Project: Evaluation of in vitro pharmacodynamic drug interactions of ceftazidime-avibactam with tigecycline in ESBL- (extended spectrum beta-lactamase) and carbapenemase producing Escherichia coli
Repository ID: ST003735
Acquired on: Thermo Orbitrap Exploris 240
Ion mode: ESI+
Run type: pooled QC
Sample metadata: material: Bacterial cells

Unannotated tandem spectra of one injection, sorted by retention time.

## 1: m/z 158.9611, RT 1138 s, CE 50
ABUNDANT (over 25%) at m/z 63.282, 58.775, 46.876.

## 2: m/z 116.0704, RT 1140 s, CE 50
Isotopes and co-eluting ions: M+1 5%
ABUNDANT (over 25%) at m/z 70.065.
LESS ABUNDANT (5 to 25%) at m/z 116.070.

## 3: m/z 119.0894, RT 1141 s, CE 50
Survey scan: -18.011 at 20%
ABUNDANT (over 25%) at m/z 113.863, 111.841, 73.084, 43.286, 42.297.

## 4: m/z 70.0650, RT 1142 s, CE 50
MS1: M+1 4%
ABUNDANT (over 25%) at m/z 70.065.
LOW ABUNDANCE (up to 5%) at m/z 43.054.

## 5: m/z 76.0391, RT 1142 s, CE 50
ABUNDANT (over 25%) at m/z 76.039, 71.445.

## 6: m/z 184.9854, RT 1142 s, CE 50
ABUNDANT (over 25%) at m/z 183.237, 169.445, 132.266, 94.825, 47.519.

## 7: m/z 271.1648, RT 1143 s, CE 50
ABUNDANT (over 25%) at m/z 241.664, 228.428, 228.406, 112.076, 94.669, 58.105, 57.835.

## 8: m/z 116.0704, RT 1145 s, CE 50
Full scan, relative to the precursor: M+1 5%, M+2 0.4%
ABUNDANT (over 25%) at m/z 70.065.
LESS ABUNDANT (5 to 25%) at m/z 116.071.

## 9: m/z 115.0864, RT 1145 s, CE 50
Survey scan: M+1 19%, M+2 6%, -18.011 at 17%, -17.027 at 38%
ABUNDANT (over 25%) at m/z 70.065.
LESS ABUNDANT (5 to 25%) at m/z 115.086, 75.307.
LOW ABUNDANCE (up to 5%) at m/z 103.605, 67.569, 51.640, 49.628, 43.918, 42.104.

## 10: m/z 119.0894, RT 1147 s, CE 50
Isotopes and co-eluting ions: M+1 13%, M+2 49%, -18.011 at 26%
ABUNDANT (over 25%) at m/z 78.712, 73.084.

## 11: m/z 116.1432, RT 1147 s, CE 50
ABUNDANT (over 25%) at m/z 70.065.

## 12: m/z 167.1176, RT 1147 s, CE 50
ABUNDANT (over 25%) at m/z 121.084.
LESS ABUNDANT (5 to 25%) at m/z 120.081, 118.005, 41.021.

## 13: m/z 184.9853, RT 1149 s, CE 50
ABUNDANT (over 25%) at m/z 126.390, 63.038, 51.346, 42.914.

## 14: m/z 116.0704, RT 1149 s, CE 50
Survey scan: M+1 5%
ABUNDANT (over 25%) at m/z 70.065.
LESS ABUNDANT (5 to 25%) at m/z 116.070.

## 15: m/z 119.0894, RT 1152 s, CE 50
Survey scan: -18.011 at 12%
ABUNDANT (over 25%) at m/z 94.016, 83.985, 83.356, 73.084, 67.501, 51.288.

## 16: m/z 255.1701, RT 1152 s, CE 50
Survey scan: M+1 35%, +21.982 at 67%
ABUNDANT (over 25%) at m/z 247.273, 228.436, 228.406, 197.827, 165.725, 84.218, 80.277.

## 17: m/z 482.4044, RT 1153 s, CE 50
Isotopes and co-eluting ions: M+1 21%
ABUNDANT (over 25%) at m/z 354.785, 274.226, 184.070, 175.922.

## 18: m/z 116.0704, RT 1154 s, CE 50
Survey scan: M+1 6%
ABUNDANT (over 25%) at m/z 70.065.
LESS ABUNDANT (5 to 25%) at m/z 116.070.

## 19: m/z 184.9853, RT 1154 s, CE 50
ABUNDANT (over 25%) at m/z 120.244, 110.802, 91.649, 78.039, 59.546, 57.938, 46.546, 42.005.

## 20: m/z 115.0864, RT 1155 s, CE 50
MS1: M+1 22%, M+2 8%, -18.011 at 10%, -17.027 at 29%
ABUNDANT (over 25%) at m/z 70.065.
LESS ABUNDANT (5 to 25%) at m/z 115.087, 109.528, 109.321, 105.672.
LOW ABUNDANCE (up to 5%) at m/z 49.827.

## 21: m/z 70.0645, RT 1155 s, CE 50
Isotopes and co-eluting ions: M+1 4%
ABUNDANT (over 25%) at m/z 70.065.
LOW ABUNDANCE (up to 5%) at m/z 68.049, 43.054, 41.039.

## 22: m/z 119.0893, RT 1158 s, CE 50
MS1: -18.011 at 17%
ABUNDANT (over 25%) at m/z 73.084, 51.669.

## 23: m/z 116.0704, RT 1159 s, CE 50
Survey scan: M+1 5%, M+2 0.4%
ABUNDANT (over 25%) at m/z 70.065.
LESS ABUNDANT (5 to 25%) at m/z 116.070.

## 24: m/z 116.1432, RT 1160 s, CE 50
ABUNDANT (over 25%) at m/z 70.065.

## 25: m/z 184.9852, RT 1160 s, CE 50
ABUNDANT (over 25%) at m/z 89.959, 59.481, 42.798.

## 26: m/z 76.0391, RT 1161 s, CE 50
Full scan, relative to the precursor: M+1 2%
ABUNDANT (over 25%) at m/z 76.039, 59.067.

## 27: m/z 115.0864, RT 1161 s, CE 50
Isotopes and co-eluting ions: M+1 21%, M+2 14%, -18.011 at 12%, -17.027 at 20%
ABUNDANT (over 25%) at m/z 70.065.
LESS ABUNDANT (5 to 25%) at m/z 115.086, 110.254, 97.433, 42.294, 40.249.

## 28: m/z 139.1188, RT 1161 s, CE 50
ABUNDANT (over 25%) at m/z 70.065, 65.875, 50.156, 41.512.

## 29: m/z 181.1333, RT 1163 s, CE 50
ABUNDANT (over 25%) at m/z 181.132, 153.138, 103.061, 70.065.

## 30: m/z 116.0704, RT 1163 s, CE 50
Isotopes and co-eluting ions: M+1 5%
ABUNDANT (over 25%) at m/z 70.065.
LESS ABUNDANT (5 to 25%) at m/z 116.070.

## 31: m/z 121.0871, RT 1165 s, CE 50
ABUNDANT (over 25%) at m/z 121.084, 104.058, 74.078.
LESS ABUNDANT (5 to 25%) at m/z 56.923.

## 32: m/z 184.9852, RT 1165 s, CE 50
ABUNDANT (over 25%) at m/z 111.952, 100.111, 53.852.

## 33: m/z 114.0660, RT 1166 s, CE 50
ABUNDANT (over 25%) at m/z 114.066, 68.049, 44.049, 40.954.
LESS ABUNDANT (5 to 25%) at m/z 46.049.

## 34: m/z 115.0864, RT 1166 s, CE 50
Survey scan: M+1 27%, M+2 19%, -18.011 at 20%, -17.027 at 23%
ABUNDANT (over 25%) at m/z 70.065.
LESS ABUNDANT (5 to 25%) at m/z 115.086, 94.841, 82.641, 75.734.
LOW ABUNDANCE (up to 5%) at m/z 74.736, 70.374.

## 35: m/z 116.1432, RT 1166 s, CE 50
ABUNDANT (over 25%) at m/z 70.065.

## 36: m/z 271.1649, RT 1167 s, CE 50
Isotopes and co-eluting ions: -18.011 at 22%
ABUNDANT (over 25%) at m/z 228.412, 116.222, 113.613, 82.992, 70.065, 64.899, 56.327, 51.376.

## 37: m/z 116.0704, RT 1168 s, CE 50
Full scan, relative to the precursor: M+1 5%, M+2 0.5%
ABUNDANT (over 25%) at m/z 70.065.
LESS ABUNDANT (5 to 25%) at m/z 116.070.

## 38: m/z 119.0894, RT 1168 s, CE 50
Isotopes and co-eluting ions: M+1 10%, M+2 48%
ABUNDANT (over 25%) at m/z 73.084, 54.821, 46.737.

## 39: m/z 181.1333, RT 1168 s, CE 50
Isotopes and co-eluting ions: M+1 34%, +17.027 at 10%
ABUNDANT (over 25%) at m/z 153.138, 141.098, 95.016, 84.045, 70.065.

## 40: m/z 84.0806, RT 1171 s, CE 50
ABUNDANT (over 25%) at m/z 84.081, 56.049.

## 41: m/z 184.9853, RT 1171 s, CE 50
ABUNDANT (over 25%) at m/z 121.063, 116.972.

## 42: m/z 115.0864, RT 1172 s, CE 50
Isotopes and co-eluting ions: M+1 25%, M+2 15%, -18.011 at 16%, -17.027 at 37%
ABUNDANT (over 25%) at m/z 70.065.
LESS ABUNDANT (5 to 25%) at m/z 115.086, 81.218.

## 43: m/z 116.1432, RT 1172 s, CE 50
ABUNDANT (over 25%) at m/z 70.065.

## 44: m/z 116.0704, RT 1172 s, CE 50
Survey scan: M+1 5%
ABUNDANT (over 25%) at m/z 70.065.
LESS ABUNDANT (5 to 25%) at m/z 116.071.

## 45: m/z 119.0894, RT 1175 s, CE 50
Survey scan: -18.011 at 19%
ABUNDANT (over 25%) at m/z 76.382, 73.084, 64.699, 58.888, 52.103, 40.973.

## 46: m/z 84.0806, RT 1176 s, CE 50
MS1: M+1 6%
ABUNDANT (over 25%) at m/z 84.081.
LESS ABUNDANT (5 to 25%) at m/z 56.049.

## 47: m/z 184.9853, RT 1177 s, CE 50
ABUNDANT (over 25%) at m/z 75.634, 54.188.

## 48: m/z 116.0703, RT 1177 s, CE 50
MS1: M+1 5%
ABUNDANT (over 25%) at m/z 70.065.
LESS ABUNDANT (5 to 25%) at m/z 116.070.

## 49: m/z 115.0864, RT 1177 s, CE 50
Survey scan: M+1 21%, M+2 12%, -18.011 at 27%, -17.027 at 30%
ABUNDANT (over 25%) at m/z 70.065.
LESS ABUNDANT (5 to 25%) at m/z 115.087, 97.233, 76.315, 66.610, 54.488, 49.166, 46.576, 46.273.
LOW ABUNDANCE (up to 5%) at m/z 52.992.

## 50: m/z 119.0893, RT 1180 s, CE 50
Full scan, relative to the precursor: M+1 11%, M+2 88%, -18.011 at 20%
ABUNDANT (over 25%) at m/z 101.813, 91.711, 75.103, 73.084, 45.611, 40.951.

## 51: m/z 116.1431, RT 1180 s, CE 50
ABUNDANT (over 25%) at m/z 70.065.
